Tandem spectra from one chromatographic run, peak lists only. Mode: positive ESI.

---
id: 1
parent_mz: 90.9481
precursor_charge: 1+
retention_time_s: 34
Mz: [55.9346, 57.9349, 70.0267, 72.9373, 80.8756, 90.9479]
y: [19, 5, 3, 100, 3, 72]

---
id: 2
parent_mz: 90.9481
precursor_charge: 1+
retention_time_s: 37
Mz: [52.9531, 55.9346, 57.9351, 65.0391, 67.9284, 72.9374, 90.9480]
y: [3, 21, 4, 5, 3, 97, 100]

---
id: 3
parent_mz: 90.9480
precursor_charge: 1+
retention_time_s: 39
Mz: [55.9346, 57.9349, 72.9374, 79.0170, 81.8815, 84.0051, 90.9479]
y: [19, 3, 100, 3, 4, 3, 97]

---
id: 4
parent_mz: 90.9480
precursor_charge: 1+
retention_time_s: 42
Mz: [55.9346, 57.9351, 65.0389, 66.8905, 72.9374, 90.9479]
y: [18, 6, 3, 3, 100, 93]

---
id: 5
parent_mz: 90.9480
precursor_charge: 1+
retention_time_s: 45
Mz: [55.9346, 64.9522, 72.9374, 77.9413, 90.9479]
y: [18, 3, 100, 3, 91]

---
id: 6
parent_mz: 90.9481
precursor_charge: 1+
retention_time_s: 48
Mz: [55.9346, 72.9374, 84.0608, 90.9479]
y: [19, 100, 3, 86]

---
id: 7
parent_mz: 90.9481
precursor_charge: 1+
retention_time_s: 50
Mz: [55.0526, 55.9346, 72.9374, 84.0593, 90.9480]
y: [3, 19, 100, 3, 91]

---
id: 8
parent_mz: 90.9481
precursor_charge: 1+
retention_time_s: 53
Mz: [55.9346, 72.9374, 83.0590, 87.9736, 90.9479]
y: [18, 100, 3, 3, 98]

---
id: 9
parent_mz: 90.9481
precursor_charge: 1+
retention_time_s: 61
Mz: [55.9346, 65.0389, 72.9374, 90.9479]
y: [19, 3, 100, 96]

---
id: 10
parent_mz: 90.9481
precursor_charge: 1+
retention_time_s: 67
Mz: [55.9346, 65.0388, 72.9373, 90.9479]
y: [20, 1, 100, 88]

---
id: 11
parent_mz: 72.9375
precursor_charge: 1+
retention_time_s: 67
Mz: [53.9394, 54.9470, 55.0544, 55.9346, 60.2851, 60.9584, 70.9420, 72.9374]
y: [10, 7, 14, 62, 5, 5, 14, 100]

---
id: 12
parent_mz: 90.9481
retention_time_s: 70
Mz: [55.9346, 72.9373, 90.9479]
y: [18, 100, 81]

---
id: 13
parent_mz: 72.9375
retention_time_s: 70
Mz: [53.9394, 54.1542, 54.9471, 55.0545, 55.9346, 57.1578, 58.8727, 61.8402, 61.9655, 65.5010, 70.9420, 72.9374]
y: [10, 5, 7, 16, 64, 5, 6, 6, 6, 5, 17, 100]

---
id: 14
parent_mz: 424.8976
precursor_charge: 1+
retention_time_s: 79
Mz: [90.9769, 158.9642, 220.9348, 288.9224]
y: [100, 1, 60, 36]

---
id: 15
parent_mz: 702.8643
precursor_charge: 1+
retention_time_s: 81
Mz: [90.9770, 158.9643, 226.9518, 294.9395, 362.9267, 430.9142, 498.9016, 566.8891]
y: [63, 50, 100, 8, 34, 15, 2, 1]

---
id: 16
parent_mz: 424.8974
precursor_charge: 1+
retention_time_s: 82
Mz: [90.9769, 158.9644, 220.9349, 288.9224, 357.1038]
y: [100, 2, 65, 38, 2]

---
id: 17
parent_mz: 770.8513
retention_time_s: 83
Mz: [90.9770, 158.9643, 226.9517, 227.9551, 294.9395, 362.9266, 430.9142, 498.9015, 566.8889, 634.8762]
y: [37, 46, 100, 1, 6, 37, 28, 4, 3, 1]

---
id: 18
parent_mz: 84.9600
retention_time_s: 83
Mz: [56.9650, 71.9216, 84.9599]
y: [100, 2, 26]

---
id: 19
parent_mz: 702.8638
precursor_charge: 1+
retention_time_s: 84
Mz: [90.9770, 120.0035, 158.9643, 226.9518, 294.9395, 362.9266, 430.9142, 498.9016]
y: [60, 2, 50, 100, 9, 35, 13, 1]

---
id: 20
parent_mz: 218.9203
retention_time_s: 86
Mz: [62.9821, 80.9483, 82.9453, 86.9934, 90.9771, 159.0509, 177.0615, 202.0567]
y: [3, 2, 100, 2, 19, 11, 9, 1]

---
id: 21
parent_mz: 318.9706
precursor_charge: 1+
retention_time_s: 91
Mz: [80.9481, 82.9451, 138.9066, 203.0530]
y: [100, 2, 14, 63]

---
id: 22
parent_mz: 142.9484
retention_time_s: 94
Mz: [54.0734, 69.0337, 97.0286, 124.9379, 125.0232, 142.9485]
y: [30, 100, 63, 73, 53, 50]

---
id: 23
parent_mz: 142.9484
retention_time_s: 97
Mz: [55.0179, 55.0544, 58.0654, 69.0338, 94.9857, 97.0287, 97.0842, 124.9377, 125.0236]
y: [55, 47, 32, 100, 28, 57, 67, 93, 65]

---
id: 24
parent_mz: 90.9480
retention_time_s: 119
Mz: [55.9346, 57.9351, 72.9374, 88.9236, 90.9480]
y: [20, 6, 100, 6, 89]

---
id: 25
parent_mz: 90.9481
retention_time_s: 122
Mz: [55.9346, 62.0728, 65.0389, 72.9373, 90.9479]
y: [19, 4, 5, 100, 78]

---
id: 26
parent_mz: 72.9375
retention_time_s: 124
Mz: [53.0388, 54.0422, 54.8044, 55.0544, 56.0497, 56.0578, 57.0530, 57.0575, 58.0609, 65.6474]
y: [4, 3, 1, 100, 36, 79, 16, 70, 29, 1]

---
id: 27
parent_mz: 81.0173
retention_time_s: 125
Mz: [63.0067, 64.0145, 64.9859, 65.9938, 81.0173]
y: [16, 6, 4, 100, 53]

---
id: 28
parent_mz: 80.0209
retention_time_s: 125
Mz: [62.0103, 62.0142, 62.9902, 63.0181, 63.0220, 63.9980, 64.9974, 65.0013, 80.0210, 80.0248]
y: [10, 29, 5, 4, 11, 100, 73, 94, 33, 100]

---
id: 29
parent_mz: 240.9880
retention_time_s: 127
Mz: [56.9650, 84.9599, 102.9705, 120.9810, 134.9790, 152.9894, 162.9739, 180.9844, 198.9950]
y: [4, 100, 16, 4, 2, 2, 20, 30, 3]

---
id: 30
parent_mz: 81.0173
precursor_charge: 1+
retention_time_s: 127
Mz: [63.0067, 64.0145, 64.9860, 65.9938, 81.0173]
y: [15, 6, 4, 100, 49]

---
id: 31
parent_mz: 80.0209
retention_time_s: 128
Mz: [61.0109, 62.0103, 62.0142, 62.9902, 63.0181, 63.0221, 63.9980, 64.9974, 65.0013, 80.0210, 80.0248]
y: [1, 10, 29, 5, 4, 10, 100, 75, 96, 33, 96]

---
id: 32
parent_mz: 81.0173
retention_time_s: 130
Mz: [63.0066, 64.0145, 64.9859, 65.9937, 81.0173]
y: [15, 6, 5, 100, 55]

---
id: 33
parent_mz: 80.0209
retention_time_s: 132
Mz: [50.9715, 61.0110, 62.0103, 62.0142, 62.9901, 63.0181, 63.0220, 63.9979, 64.9974, 65.0013, 80.0209, 80.0248]
y: [1, 1, 10, 27, 3, 4, 13, 100, 70, 91, 31, 94]

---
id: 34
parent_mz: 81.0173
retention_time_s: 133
Mz: [63.0066, 64.0145, 64.9859, 65.9937, 81.0172]
y: [16, 6, 4, 100, 52]

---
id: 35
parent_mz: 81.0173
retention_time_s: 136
Mz: [63.0066, 64.0145, 64.9859, 65.9937, 81.0172]
y: [17, 7, 4, 100, 57]

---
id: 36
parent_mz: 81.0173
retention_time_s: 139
Mz: [63.0066, 64.0145, 64.9859, 65.9937, 81.0172]
y: [18, 6, 5, 100, 55]

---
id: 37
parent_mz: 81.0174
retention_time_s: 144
Mz: [53.0388, 63.0067, 64.0145, 64.9859, 65.9938, 72.9165, 73.9786, 81.0173]
y: [1, 16, 6, 3, 100, 1, 1, 54]

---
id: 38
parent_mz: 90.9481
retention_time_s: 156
Mz: [52.0022, 55.9346, 72.9374, 78.0697, 90.9480]
y: [6, 22, 100, 6, 69]

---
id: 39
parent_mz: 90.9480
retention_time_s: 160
Mz: [55.9346, 65.0389, 72.9374, 90.9480]
y: [20, 6, 100, 73]

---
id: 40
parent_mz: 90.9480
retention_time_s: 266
Mz: [55.9347, 55.9662, 72.9374, 90.9479]
y: [16, 5, 100, 84]

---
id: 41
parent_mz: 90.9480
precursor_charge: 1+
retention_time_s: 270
Mz: [50.2870, 52.2156, 55.9346, 60.7404, 66.4828, 70.7810, 72.9373, 81.4315, 83.2900, 84.4328, 85.6237, 85.8474, 90.9479]
y: [6, 6, 13, 7, 6, 6, 100, 6, 6, 5, 6, 6, 80]

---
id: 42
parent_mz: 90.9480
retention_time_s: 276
Mz: [55.9347, 57.9351, 72.9374, 88.0166, 90.9479]
y: [12, 6, 100, 6, 84]

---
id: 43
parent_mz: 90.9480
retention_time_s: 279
Mz: [55.9347, 58.9429, 72.9374, 78.0089, 86.9598, 90.9479]
y: [13, 8, 100, 6, 6, 78]

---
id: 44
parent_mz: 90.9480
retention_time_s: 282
Mz: [55.9346, 68.9487, 72.9374, 90.9479]
y: [14, 5, 100, 74]

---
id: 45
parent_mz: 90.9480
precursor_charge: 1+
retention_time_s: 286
Mz: [52.8498, 53.7026, 55.9347, 63.7429, 72.9373, 77.3471, 85.5841, 90.9479]
y: [5, 5, 12, 6, 100, 5, 6, 72]

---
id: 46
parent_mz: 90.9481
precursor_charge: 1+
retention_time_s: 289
Mz: [55.9346, 57.9351, 72.9373, 90.9479]
y: [12, 10, 100, 70]

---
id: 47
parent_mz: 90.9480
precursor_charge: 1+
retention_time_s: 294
Mz: [55.9346, 58.0623, 58.9429, 72.9374, 76.1064, 90.9479]
y: [23, 6, 5, 100, 6, 98]

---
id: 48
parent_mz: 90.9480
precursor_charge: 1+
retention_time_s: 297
Mz: [55.9346, 57.9305, 57.9350, 72.9374, 80.8837, 80.8927, 90.9480]
y: [17, 6, 10, 100, 6, 5, 93]

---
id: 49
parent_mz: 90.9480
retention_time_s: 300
Mz: [55.9346, 57.0804, 57.9350, 72.9374, 90.9479]
y: [17, 6, 11, 100, 80]

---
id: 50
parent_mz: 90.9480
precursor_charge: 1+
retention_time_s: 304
Mz: [55.9346, 72.9373, 90.9479]
y: [16, 100, 93]

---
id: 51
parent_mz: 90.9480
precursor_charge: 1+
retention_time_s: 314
Mz: [54.9488, 55.9346, 57.9350, 62.8857, 72.9374, 90.9479]
y: [5, 18, 5, 6, 100, 75]

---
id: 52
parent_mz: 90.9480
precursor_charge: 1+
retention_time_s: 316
Mz: [55.9346, 57.9350, 72.9374, 90.9479]
y: [18, 7, 100, 86]

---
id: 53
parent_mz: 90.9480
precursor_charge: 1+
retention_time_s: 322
Mz: [50.9375, 55.9346, 72.9374, 85.9116, 90.9479]
y: [5, 12, 100, 6, 82]

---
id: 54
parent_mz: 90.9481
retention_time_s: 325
Mz: [50.0006, 50.0366, 55.9346, 57.9350, 58.9429, 72.9374, 90.9479]
y: [5, 4, 20, 7, 6, 100, 72]

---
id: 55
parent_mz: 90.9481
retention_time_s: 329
Mz: [55.9346, 57.9350, 58.9428, 72.9374, 79.0653, 90.9479]
y: [15, 8, 6, 100, 5, 66]

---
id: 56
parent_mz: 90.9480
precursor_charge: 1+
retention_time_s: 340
Mz: [55.9346, 57.9351, 72.9374, 90.9480]
y: [10, 12, 100, 83]

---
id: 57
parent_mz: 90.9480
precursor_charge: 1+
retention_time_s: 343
Mz: [55.9346, 57.9349, 58.9428, 63.0759, 72.9374, 74.9792, 90.9479]
y: [20, 8, 7, 6, 100, 7, 97]

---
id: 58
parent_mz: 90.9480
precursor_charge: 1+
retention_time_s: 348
Mz: [53.0405, 55.9346, 57.9350, 58.9430, 59.0728, 59.9304, 72.9374, 90.9479]
y: [6, 22, 10, 8, 6, 8, 100, 97]

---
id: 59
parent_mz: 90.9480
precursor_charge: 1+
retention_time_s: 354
Mz: [55.9346, 58.9429, 72.9374, 90.9479]
y: [17, 6, 100, 79]

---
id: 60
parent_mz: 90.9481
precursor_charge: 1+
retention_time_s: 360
Mz: [55.9346, 57.9349, 72.9374, 73.9045, 90.9479]
y: [17, 12, 100, 5, 83]

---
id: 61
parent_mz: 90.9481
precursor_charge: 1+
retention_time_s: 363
Mz: [55.9346, 72.9374, 90.9480]
y: [16, 100, 75]

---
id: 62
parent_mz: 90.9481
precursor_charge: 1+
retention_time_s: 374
Mz: [50.9575, 55.9346, 71.0732, 72.9374, 89.0482, 90.9479]
y: [5, 16, 5, 100, 5, 75]

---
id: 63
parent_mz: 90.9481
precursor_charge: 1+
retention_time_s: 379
Mz: [55.9346, 57.0814, 57.9351, 58.9429, 72.9374, 80.8963, 86.9526, 90.9480]
y: [21, 5, 7, 8, 100, 6, 7, 81]

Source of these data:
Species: Mus musculus
Mass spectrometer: Orbitrap ID-X
Preparation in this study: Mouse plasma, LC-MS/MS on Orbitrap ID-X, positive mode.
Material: plasma
Method: positive mode, Orbitrap ID-X
Study: Snake Metabolomics bothrops Daboia
